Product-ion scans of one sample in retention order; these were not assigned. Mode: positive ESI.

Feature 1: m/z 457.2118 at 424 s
       MZ   rel_int
   70.065        33
   81.039        33
  102.058        67
  116.073        33
  129.103        33
  133.053        33
  156.093        33
  167.062        33
  185.089        33
  186.906        33
  195.073        33
  213.096       100
  223.210        33
  227.120        67
  249.123        67
  259.103        33
  262.909        33
  284.964        33
  314.129        33
  325.065        33
  328.164        67
  342.147        67

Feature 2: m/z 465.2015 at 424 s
       MZ   rel_int
   56.947        25
   70.062        25
   72.081        25
   84.049        50
   97.031        25
   98.032        25
  118.094        50
  126.060       100
  138.063        50
  148.065        25
  168.077        25
  176.832        25
  177.888        25
  199.080        50
  203.079        25
  204.092        75
  213.096        25
  216.145        25
  228.055        50
  245.089        50
  257.112        25
  262.121        75

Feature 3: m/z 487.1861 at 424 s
       MZ   rel_int
   70.065        31
   84.084        18
  112.090        12
  115.089        12
  116.076        12
  129.103       100
  226.127        98
  237.140        50
  243.153        31
  326.197        56
  336.178        18
  337.169        25
  354.191        25
  355.181        25
  358.135        18
  367.137        18
  372.198        25
  383.213        18
  390.222        25
  398.227        25
  416.232        85
  470.243        38

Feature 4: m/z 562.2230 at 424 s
       MZ   rel_int
  126.050        13
  129.104        20
  133.064        13
  186.085         7
  187.968         7
  204.094        20
  226.125        27
  231.093         7
  237.136         7
  238.052         7
  241.047         7
  243.111         7
  265.122        13
  281.988         7
  289.110         7
  326.194        13
  341.134        20
  359.138        20
  416.255        13
  470.255        13
  487.290       100
  544.430        13

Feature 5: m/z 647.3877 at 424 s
       MZ   rel_int
   49.948         3
  129.106         9
  146.028         3
  157.154         3
  181.047         3
  199.084         3
  201.129         3
  204.086         3
  242.222         3
  244.175         6
  245.070         3
  249.055         3
  253.291         3
  255.108         6
  322.085         6
  324.048         6
  329.242         6
  444.295        51
  532.303         6
  582.298         6
  593.334         6
  647.381       100

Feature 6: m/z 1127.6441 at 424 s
       MZ   rel_int
  129.111         1
  186.227         1
  189.904         1
  223.271         1
  236.757         1
  244.010         1
  296.855         1
  309.706         1
  329.221         1
  339.104         1
  339.762         1
  346.034         1
  431.856         1
  438.438         1
  444.293         5
  599.024         1
  627.603         1
  636.145         2
  647.378         6
  806.207         2
 1109.653         2
 1127.646       100

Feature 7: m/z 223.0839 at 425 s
       MZ   rel_int
   56.051         3
   88.024       100
  134.032        23

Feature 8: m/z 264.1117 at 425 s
       MZ   rel_int
   44.052         5
   56.050         9
   59.062        10
   61.011         4
   70.069         4
   84.051         5
   88.025       100
   88.961         4
   90.041         4
   95.054         4
  101.061         4
  102.059         4
  111.057         4
  112.045         5
  114.036         5
  122.025         4
  129.066         7
  130.055         4
  134.034        49
  136.046         5
  154.058         4
  160.048         9

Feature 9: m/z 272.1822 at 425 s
       MZ   rel_int
   59.062        12
   60.057        12
   70.067       100
   71.010        12
   72.081        12
   75.029        35
   84.045        23
   88.023        23
   90.056        12
   98.067        23
  112.088        23
  116.079        58
  128.070        23
  141.071        23
  151.054        23
  153.069        23
  175.127        66
  177.102        23
  178.988        23
  181.992        23
  236.144        23
  255.165        23

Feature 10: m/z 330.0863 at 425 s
       MZ   rel_int
   70.066        24
   84.083        73
   98.021        16
  116.073        16
  130.092        40
  150.102        16
  151.057        16
  152.042        16
  157.047        16
  184.007        16
  191.049        16
  201.036        54
  213.139        16
  217.068        16
  237.041        16
  255.050        24
  273.062        24
  278.082        24
  285.065       100
  312.086        24
  313.057        40
  330.087        74

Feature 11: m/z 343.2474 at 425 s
       MZ   rel_int
   70.066         3
   72.082       100
   97.033        10
   98.033         7
  141.108         2
  175.128         6
  244.180         2
  255.158         3
  326.192         2

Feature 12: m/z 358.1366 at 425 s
       MZ   rel_int
   63.917        10
   70.070        31
   72.082        31
   76.042        21
   84.048        21
   86.100        10
  123.055       100
  143.035        52
  147.121        21
  165.074        21
  183.038        21
  225.098        21
  226.090        21
  238.089        42
  243.096        86
  244.176        80
  271.130        21
  313.117        21
  314.145        21
  341.106        21
  343.217        21
  358.133        60

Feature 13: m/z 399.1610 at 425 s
       MZ   rel_int
   56.057         4
   61.013        13
   63.918         4
   70.067         9
   71.086         9
   74.057         4
   84.081         4
   97.030        46
  100.080        13
  101.064         4
  102.055        25
  111.057         4
  123.058         4
  129.058         4
  136.067        82
  143.999         4
  145.035         4
  162.047         4
  163.054         4
  184.110         4
  250.103       100
  298.109        13

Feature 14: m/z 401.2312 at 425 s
       MZ   rel_int
   70.067        19
   97.033        13
  112.094        19
  136.064        13
  157.117        13
  158.095        13
  175.121        19
  195.118        13
  213.127        13
  243.107        13
  245.121        32
  250.094        19
  252.112        13
  254.176        32
  255.154        19
  272.184        53
  304.179        13
  342.168        13
  365.212        13
  383.222        19
  384.197        26
  401.229       100

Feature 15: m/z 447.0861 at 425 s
       MZ   rel_int
   57.071         2
   85.106         2
   97.036         4
  112.053       100
  124.020         2
  175.128         2
  220.049         2
  254.171         2
  290.151         4
  324.071         8
  332.174         2
  401.237         2

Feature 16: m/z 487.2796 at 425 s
       MZ   rel_int
   70.064         4
   84.083         3
  112.058         3
  129.106        23
  226.126        14
  237.142         4
  243.158         6
  244.171         3
  326.200        10
  336.177         3
  337.172         3
  354.189         4
  355.173         3
  367.133         4
  372.207         5
  381.200         3
  386.042         3
  398.228         4
  416.242        11
  457.261         4
  470.259         5
  487.276       100

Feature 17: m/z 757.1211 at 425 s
       MZ   rel_int
  129.106        12
  136.069        20
  174.954         4
  180.031         4
  205.065         4
  232.088        20
  237.136         8
  250.101        16
  326.192         8
  348.095        20
  381.197         8
  398.239         8
  410.049         8
  416.253        12
  428.054         8
  444.122         8
  445.257         8
  487.276        62
  508.026        25
  604.051        49
  622.072        16
  757.123       100

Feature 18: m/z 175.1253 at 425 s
       MZ   rel_int
   42.035         2
   60.059         7
   68.053         3
   70.067       100
   71.052         3
   72.083         3
   74.027         2
   84.086         2
   86.010         2
   88.029         2
   97.082         2
   98.067         2
  101.022         2
  116.074         4
  130.108         3

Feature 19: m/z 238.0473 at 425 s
       MZ   rel_int
   57.036        25
   58.999        75
   60.054        25
   70.068       100
   71.011        50
   73.032        75
   74.991        50
   81.033        25
   86.989        50
   88.041        50
  102.987       100
  105.005        50
  108.049        50
  114.008        50
  121.001        50
  125.072        50
  126.060        75
  132.016        75
  138.007        50
  148.995        50
  164.003        50
  184.011        50

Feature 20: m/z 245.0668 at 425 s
       MZ   rel_int
   46.068         9
   68.032         9
   70.068        38
   71.061         9
   76.088         9
   80.054        19
   84.082        19
   85.094         9
   86.096        19
   88.032         9
   98.035         9
   98.992         9
  102.008         9
  102.971        19
  107.144         9
  112.056        38
  114.041        38
  125.005        38
  142.034       100
  156.013        38
  182.024        19
  184.079        38

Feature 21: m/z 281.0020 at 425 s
       MZ   rel_int
   70.977        25
   96.854        25
   97.030        25
  102.065        25
  134.027        25
  136.064       100
  147.057        25
  147.959        75
  149.031        25
  149.890        25
  150.060        25
  151.034       100
  152.079        25
  156.011        25
  168.917        25
  179.946        50
  184.127        25
  188.978        25
  193.962        50
  202.057        25
  203.049        25
  217.136        25

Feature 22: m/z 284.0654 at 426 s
       MZ   rel_int
   49.949         4
   60.045         4
   80.050         6
   81.035        11
   84.047        20
   85.032         4
   96.049         4
   98.065        25
  108.045        24
  109.029        16
  110.075         4
  122.989         8
  124.039         8
  126.057       100
  136.064         6
  138.060        14
  140.999         6
  144.068         6
  150.060        11
  151.053         4
  168.068        12
  206.026        32

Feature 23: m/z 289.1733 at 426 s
       MZ   rel_int
   57.045        45
   60.059        23
   70.068       100
   84.047        23
   85.042        57
   98.990        23
  109.074        23
  110.078        23
  112.085        34
  122.075        34
  124.092        34
  126.063        34
  133.061        23
  140.018        34
  150.074        23
  153.065        45
  156.078        23
  158.089        34
  168.081        23
  170.102        57
  173.098        23
  186.033        45

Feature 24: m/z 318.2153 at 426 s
       MZ   rel_int
   41.039        25
   58.067        50
   60.083        50
   70.066        50
   81.033        25
   84.047        75
   86.099        25
  102.056        50
  106.859        25
  108.062        25
  116.126        25
  124.076        25
  126.068        50
  130.093        75
  147.086        50
  148.090        50
  168.079        50
  171.084       100
  187.114        50
  189.167        75
  196.063        75
  214.077        75

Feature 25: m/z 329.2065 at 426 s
       MZ   rel_int
   58.063         6
   60.059         6
   70.069        17
   84.050        11
   98.986       100
  113.073         6
  115.088        11
  116.071        17
  127.092        11
  136.924         6
  140.090         6
  145.001         6
  147.086         6
  153.069        17
  155.084        17
  155.981        11
  172.113        11
  180.078        11
  195.081        17
  197.106        58
  232.141        11
  318.220        11

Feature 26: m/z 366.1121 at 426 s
       MZ   rel_int
   74.011         8
   76.039        23
   84.051        23
   88.024        16
   97.033         8
   98.980         8
  115.044         8
  116.018        31
  117.004        16
  127.995         8
  130.056        16
  134.032       100
  137.049        16
  146.035        16
  154.079        16
  174.029        47
  202.017        16
  219.051        49
  220.036        16
  227.126        16
  237.064        16
  291.077        16

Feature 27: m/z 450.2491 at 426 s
       MZ   rel_int
   72.965         6
   97.030         6
   98.992         6
  110.079        13
  117.003         6
  123.061         6
  126.025         6
  129.063         6
  130.055        13
  134.031        13
  136.072        19
  142.053         6
  177.038        19
  199.080        13
  227.120        25
  228.171        13
  328.174        19
  331.119        68
  363.203        13
  406.193        13
  432.224        19
  450.246       100

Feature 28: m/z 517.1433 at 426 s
       MZ   rel_int
   72.088         7
   84.055         7
  129.109         7
  136.065        84
  167.104         7
  168.074         7
  170.067        40
  186.072         7
  202.139         7
  204.092         7
  213.128         7
  217.125        15
  232.094         7
  240.134         7
  245.039         7
  250.100        15
  288.074         7
  314.179        67
  331.101        15
  348.086       100
  350.106        15
  450.249        15

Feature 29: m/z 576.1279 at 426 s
       MZ   rel_int
  175.054        11
  191.149        11
  196.893        11
  258.123        11
  264.113        11
  266.081        11
  287.239        11
  314.184        11
  332.176        11
  346.052        21
  348.073        21
  360.081        11
  461.223        11
  473.999        11
  476.113        32
  485.115        11
  506.019        11
  514.129        11
  517.045        11
  517.279        11
  518.558        11
  576.129       100

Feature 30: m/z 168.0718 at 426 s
       MZ   rel_int
   45.035        40
   47.065        17
   49.015        17
   55.023        17
   56.995        17
   59.049        17
   61.008        17
   65.990        17
   67.051        20
   68.083        20
   70.030        20
   74.027        17
   74.923        17
   76.993        17
   78.060        17
   94.053        20
   95.066       100
   96.049        20
   97.076        20
  107.064        20
  109.060        20
  150.069        20

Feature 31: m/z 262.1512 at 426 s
       MZ   rel_int
   60.059         7
   67.054         3
   68.080         3
   70.068         7
   71.080         3
   83.050         3
   84.086        10
   86.099        44
  112.086         3
  116.074         7
  122.062         3
  124.120         3
  129.114         3
  130.056         7
  142.038        10
  145.042         3
  147.020         7
  158.951        14
  166.973         7
  184.971       100
  202.993         7
  244.050        10

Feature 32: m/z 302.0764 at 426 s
       MZ   rel_int
   60.049         2
   72.045         2
   80.048         3
   81.036         7
   84.047        22
   96.048         3
   98.063        28
  108.046        35
  109.032        12
  122.062         4
  122.988         3
  124.042         5
  126.060       100
  127.043         3
  138.058        20
  141.000         5
  144.067         3
  150.059        22
  168.070        34
  206.028        39
  244.002         4
  248.044         6

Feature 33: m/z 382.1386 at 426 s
       MZ   rel_int
   67.880        11
   81.036        11
   84.050        22
   98.067        11
   98.985        11
  108.048        33
  109.030        22
  110.073        22
  123.059        22
  126.058        55
  136.067        22
  138.056        44
  144.073        22
  150.060        33
  168.070        33
  170.044        22
  178.956        22
  182.087       100
  206.024        44
  232.124        22
  267.107        74
  382.144        22

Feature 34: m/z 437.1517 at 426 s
       MZ   rel_int
   70.068        33
   76.023        33
   84.046        33
  102.059        33
  120.084        33
  124.055        33
  130.056        67
  136.067        33
  150.069        33
  162.035        33
  167.050        33
  168.063        33
  170.029        67
  174.896        33
  179.061       100
  186.079        33
  208.107        33
  218.114        33
  227.800        67
  233.074        67
  267.107        67
  382.155        67

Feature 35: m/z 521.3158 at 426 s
       MZ   rel_int
   72.086       100
   84.086       100
  129.112       100
  136.067        50
  147.119        50
  157.071        50
  179.046        50
  183.158       100
  189.088        50
  194.242        50
  207.107       100
  226.783        50
  228.182       100
  235.992        50
  245.065        50
  251.844       100
  277.051        50
  294.126        50
  315.211        50
  339.208        50
  340.244        50
  371.204        50

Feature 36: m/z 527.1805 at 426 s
       MZ   rel_int
   52.930         1
   69.005         1
   70.069         1
  110.120         1
  142.041         1
  145.047         3
  163.063         3
  184.087         1
  213.096         1
  223.084         1
  264.084         1
  312.177         1
  324.058         1
  325.126         3
  345.738         1
  347.107         3
  351.406         1
  365.107         3
  380.029         1
  382.180         1
  509.170         3
  527.177       100

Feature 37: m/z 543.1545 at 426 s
       MZ   rel_int
   72.879        17
   91.049        17
   97.028        17
   98.033        34
  118.086        17
  136.067        51
  137.064        34
  213.110        17
  221.015        17
  225.051        17
  232.086        17
  233.104        17
  236.107        17
  240.138        17
  348.081        69
  349.089        34
  409.209        34
  428.045        51
  429.057       100
  445.120        34
  525.072        34
  527.180        85

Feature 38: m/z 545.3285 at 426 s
       MZ   rel_int
   40.963         3
   70.071         3
   86.072         3
  114.975         3
  117.015         3
  120.084         3
  124.069         3
  157.077         3
  174.070         3
  176.870         3
  179.048         3
  180.091        41
  213.114         3
  238.082         3
  315.097         3
  319.229         3
  430.211         7
  527.115         7
  527.322         7
  528.271         7
  543.159         7
  545.326       100

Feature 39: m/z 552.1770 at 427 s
       MZ   rel_int
   86.100        33
   97.026        33
  113.033        33
  157.129        33
  169.136        33
  177.034        67
  179.039        67
  180.082        33
  185.086        33
  185.951        33
  193.776        33
  215.066        33
  223.074        33
  231.031        33
  233.067        33
  235.030        33
  243.151        33
  245.052        33
  273.033        33
  308.101        67
  423.116        67
  545.319       100

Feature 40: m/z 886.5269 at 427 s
       MZ   rel_int
   46.015        14
   56.978         7
  156.055         7
  177.030         7
  231.044         7
  245.048         7
  264.145         7
  305.018         7
  308.098         7
  324.810         7
  337.200         7
  342.904         7
  343.935         7
  372.155         7
  409.826         7
  423.096         7
  517.707         7
  519.182         7
  552.157         7
  552.266         7
  587.155         7
  886.520       100

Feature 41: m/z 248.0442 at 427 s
       MZ   rel_int
   44.048         3
   56.050         6
   57.039         6
   60.062         3
   70.066        10
   72.083       100
   73.033         6
   81.072         3
   84.034         3
   86.099         3
   87.029         3
   97.031        16
   98.989         6
  108.051        10
  126.066         3
  136.066        16
  137.066        13
  145.047         3
  146.105         3
  149.072         3
  150.059         6
  176.069         3

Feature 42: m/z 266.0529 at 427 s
       MZ   rel_int
   59.051        20
   68.051        40
   70.068        80
   71.016        20
   72.082        40
   73.893        20
   74.059        20
   78.985        40
   81.036        20
   84.086        40
   87.050        40
   88.029        20
   90.021        60
   98.063        60
   98.989        20
  100.078        60
  122.070        40
  123.081        40
  126.058        60
  136.066       100
  144.053        40
  168.072        40

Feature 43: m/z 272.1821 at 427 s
       MZ   rel_int
   49.960         6
   60.058        17
   70.067       100
   71.095         6
   72.083        12
   75.023         6
   82.066         6
   82.980         6
   84.044         6
   86.877         6
   97.064         6
   98.065        12
  100.078         6
  112.092        12
  116.074        29
  123.066        12
  151.057        12
  153.074        12
  158.096        12
  175.123        47
  213.133        12
  255.158        12

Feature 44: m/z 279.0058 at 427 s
       MZ   rel_int
   57.071        18
  121.032         3
  145.962         5
  149.029       100
  201.054        17

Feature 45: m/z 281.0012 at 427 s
       MZ   rel_int
   46.048         8
   57.075         8
   58.077         8
   59.018        16
   74.936         8
   76.011         8
   84.082         8
   85.028         8
  109.051         8
  114.060         8
  116.082         8
  116.864         8
  122.048         8
  126.063        16
  136.066        25
  147.960        25
  149.029       100
  150.034        16
  151.036        16
  179.948        16
  263.196        25
  279.104        25

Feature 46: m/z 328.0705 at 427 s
       MZ   rel_int
   54.000        25
   56.049        25
   57.070        50
   70.067       100
   97.067        25
   98.025        25
   98.990        50
  110.076        50
  113.043        25
  121.095        25
  126.038        25
  132.085        25
  134.040        25
  140.105        25
  142.038        25
  179.084        50
  196.178        50
  209.041        50
  231.111        75
  253.041        50
  292.210        50
  310.058        50

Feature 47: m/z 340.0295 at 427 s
       MZ   rel_int
   70.068         9
   84.051        19
   97.031        28
  106.028        19
  109.079         9
  110.075         9
  112.040         9
  123.058       100
  130.050        19
  131.050        28
  136.066        52
  154.081        28
  155.086        28
  156.092        46
  178.954        28
  181.070        28
  182.068        64
  196.956        19
  219.110        19
  239.090        19
  257.106        37
  320.871        19

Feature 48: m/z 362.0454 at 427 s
       MZ   rel_int
   82.017        31
   86.102        31
  109.030        47
  124.061        16
  126.060        31
  129.105        16
  136.072        31
  138.053        16
  147.083        62
  148.072        16
  150.081       100
  153.039        16
  159.082        16
  161.074        16
  166.072        31
  167.055        16
  168.068        31
  169.992        16
  173.062        16
  175.080        16
  190.034        31
  344.086        31

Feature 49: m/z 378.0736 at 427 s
       MZ   rel_int
   70.068        12
   98.024        37
  129.109         6
  130.055        12
  134.099         6
  135.084         6
  140.050         6
  145.993       100
  148.070        12
  149.034         6
  167.052        12
  179.112        18
  221.063        23
  223.141        12
  231.012        18
  249.028        56
  278.089        23
  279.062        12
  296.091        12
  303.043        12
  315.044        18
  360.044        12

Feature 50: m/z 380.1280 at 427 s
       MZ   rel_int
   46.062        20
   65.956        20
   70.069        20
   84.047        20
   98.067        20
  106.050        20
  109.036        20
  116.021        20
  123.061        20
  126.055        60
  129.105        20
  130.036        40
  134.029        20
  136.077        20
  144.018        40
  145.993        40
  148.046        60
  216.035       100
  221.059        40
  249.022        40
  251.022        40
  266.001        40

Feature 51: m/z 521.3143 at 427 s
       MZ   rel_int
   54.964        12
   71.103        12
   81.038        12
   81.928        12
   84.083        23
   97.011        12
  104.021        12
  110.064        12
  123.069        12
  128.983        12
  129.106        23
  136.067        12
  144.014        12
  144.122        12
  158.105        12
  189.092        12
  201.106        12
  216.035        23
  228.176        12
  245.070        12
  416.270        23
  521.311       100

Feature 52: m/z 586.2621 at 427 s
       MZ   rel_int
  180.097       100

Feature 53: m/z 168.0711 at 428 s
       MZ   rel_int
   41.022        25
   45.039        25
   67.056        25
   71.944        21
   74.032        21
   76.947        21
   77.911        25
   78.103        21
   82.030        25
   82.889        21
   95.064       100
   97.080        25
   98.067        25
   99.049        25
  109.077        21
  114.042        21
  115.923        21
  122.026        25
  124.089        25
  130.988        25
  131.859        25
  150.067        50

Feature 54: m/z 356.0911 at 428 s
       MZ   rel_int
   70.067         8
   76.040       100
   84.044        77
   99.063         4
  106.001         6
  124.011        45
  130.053        56
  145.062        14
  173.100         9
  181.032        72
  182.085         6
  190.022         7
  209.029        22
  211.084         7
  218.025        20
  227.044        51
  235.052        16
  236.038         6
  281.054        29
  287.907         7
  293.052        13
  339.066         6

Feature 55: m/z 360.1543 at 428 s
       MZ   rel_int
   70.067       100
   76.041        72
   84.044        43
   97.031        29
  102.061        29
  116.073        57
  123.055        29
  124.011        43
  130.055        29
  169.063        29
  181.036        84
  185.099        43
  195.079        29
  196.948        29
  197.114        29
  209.029        29
  217.090        43
  235.050        29
  244.173        29
  245.125        57
  281.054        29
  283.103        29

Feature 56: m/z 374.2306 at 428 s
       MZ   rel_int
   46.064        60
   70.068        40
   72.082        20
   75.047        20
   84.048        60
  113.073        20
  123.059        40
  127.089        40
  130.056        40
  136.062        60
  140.115        40
  155.084        80
  172.112        40
  181.102       100
  197.114        60
  209.098        60
  245.123        40
  254.128        40
  272.133        40
  287.149        40
  339.187        40
  360.215        40

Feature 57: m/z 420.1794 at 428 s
       MZ   rel_int
   70.069        13
   72.083        13
   86.088         7
   97.033        13
  104.108       100
  124.985         7
  127.148         7
  129.113         7
  130.055         7
  141.071         7
  149.022         7
  157.012         7
  178.937         7
  181.036         7
  184.079         7
  186.104         7
  187.068         7
  192.074         7
  258.125        96
  262.155         7
  264.079         7
  374.240        13

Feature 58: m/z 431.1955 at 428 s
       MZ   rel_int
   70.070        48
   84.044        19
  112.061        10
  115.094        19
  129.071        19
  136.064        19
  141.110        10
  147.116        19
  148.063        19
  155.089        39
  175.125        19
  187.076        29
  194.110        19
  205.085        19
  213.108        19
  227.116        19
  259.104        39
  284.133       100
  334.141        19
  344.170        29
  413.182        19
  420.245        19

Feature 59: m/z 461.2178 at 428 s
       MZ   rel_int
   60.049        13
   70.067        25
  102.029        13
  129.101        13
  130.058        13
  136.069        13
  152.059        25
  154.060        13
  155.089        13
  158.061        13
  172.080        13
  175.123        38
  176.847        13
  181.107        13
  213.088        25
  273.124        25
  287.147        25
  290.158        51
  304.179        64
  431.244        38
  443.195        25
  461.218       100

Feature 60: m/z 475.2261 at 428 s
       MZ   rel_int
   70.066        50
  102.058        50
  130.048        25
  136.075        25
  143.888        25
  148.068        25
  155.073        25
  159.142        25
  170.069        25
  171.123        75
  172.067        25
  175.126        50
  181.104        25
  199.116       100
  227.109        50
  259.097        50
  277.119        50
  304.186       100
  374.189        75
  376.713        50
  457.227        50
  461.266        50

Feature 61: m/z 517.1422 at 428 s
       MZ   rel_int
   56.038         2
   70.068         2
   72.082        12
  110.072         2
  136.066        66
  140.085         2
  170.064        22
  172.071         5
  182.106         2
  183.061         2
  193.092         2
  217.125         5
  235.108         5
  237.136         2
  250.110         2
  259.097         2
  264.763         2
  308.091         2
  313.020         2
  314.179        10
  348.084       100
  475.246         5

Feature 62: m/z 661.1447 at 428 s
       MZ   rel_int
   84.083         5
   97.030        11
  107.989         5
  108.873         5
  123.058       100
  124.167         5
  136.067        21
  177.922         5
  187.857         5
  188.125         5
  191.078         5
  219.085        11
  220.829         5
  247.100        34
  343.136        11
  348.084        27
  386.008        11
  415.038        40
  425.064        11
  428.057        11
  517.273        11
  539.105        11

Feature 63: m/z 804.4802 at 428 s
       MZ   rel_int
  123.072         9
  142.080         9
  150.033         9
  160.014         9
  202.089        19
  234.893         9
  247.111        19
  343.133         9
  385.898         9
  415.052        19
  477.036         9
  482.747         9
  484.917         9
  487.995         9
  524.808         9
  572.788         9
  598.034         9
  605.834         9
  661.352         9
  664.141         9
  712.389         9
  804.488       100

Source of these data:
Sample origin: Homo sapiens
MS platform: ABI Sciex 6600 TripleTOF
This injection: genotype: wild type; strain: MCF-7; material: breast cancer cells; chromatography: Reversed phase; ACQUITY UPLC BEH Amide (100 x 2.1mm,1.7um)
Dataset: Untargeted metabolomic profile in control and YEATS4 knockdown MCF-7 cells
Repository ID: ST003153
